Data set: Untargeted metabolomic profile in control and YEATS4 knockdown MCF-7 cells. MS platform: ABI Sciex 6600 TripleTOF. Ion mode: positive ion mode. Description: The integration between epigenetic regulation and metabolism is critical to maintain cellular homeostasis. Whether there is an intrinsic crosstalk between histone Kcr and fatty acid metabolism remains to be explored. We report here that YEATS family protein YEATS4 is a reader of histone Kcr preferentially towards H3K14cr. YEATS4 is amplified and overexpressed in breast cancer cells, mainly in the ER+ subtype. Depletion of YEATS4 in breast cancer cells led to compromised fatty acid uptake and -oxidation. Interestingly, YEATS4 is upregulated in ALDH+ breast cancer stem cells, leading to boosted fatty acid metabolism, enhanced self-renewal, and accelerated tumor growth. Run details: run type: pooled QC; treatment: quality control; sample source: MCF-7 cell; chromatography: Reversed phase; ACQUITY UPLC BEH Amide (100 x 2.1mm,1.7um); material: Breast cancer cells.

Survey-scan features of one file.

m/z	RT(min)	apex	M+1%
544.362	2.83	1.8e3	-
318.315	2.83	1.8e3	-
158.122	2.84	1.5e4	-
204.130	2.84	1.0e4	-
186.118	2.84	3.0e3	-
536.391	2.84	2.4e3	-
462.318	2.84	2.1e3	34
303.185	2.85	1.1e4	19
166.078	2.85	7.2e3	-
339.303	2.85	2.3e3	29
86.098	2.85	1.7e3	-
277.129	2.86	1.4e4	13
354.159	2.86	7.0e3	23
144.085	2.86	4.9e3	-
231.121	2.86	4.0e3	-
130.069	2.86	2.4e3	13
510.376	2.87	9.5e3	28
493.395	2.87	2.2e3	-
478.310	2.87	1.8e3	-
245.195	2.89	6.7e3	14
124.090	2.89	6.3e3	-
520.362	2.89	2.8e3	-
466.311	2.89	2.5e3	27
414.313	2.89	1.9e3	-
837.584	2.89	1.8e3	74
265.164	2.89	1.6e3	-
627.560	2.90	1.1e4	37
287.153	2.90	9.1e3	17
651.561	2.90	7.7e3	45
203.147	2.90	7.1e3	-
649.547	2.90	6.8e3	51
574.340	2.90	2.8e3	-
436.300	2.90	2.3e3	28
329.161	2.91	2.7e3	-
902.611	2.91	2.0e3	-
883.570	2.91	2.0e3	53
554.307	2.91	1.9e3	38
452.296	2.92	1.4e4	24
549.509	2.92	1.1e4	35
599.528	2.92	7.6e3	43
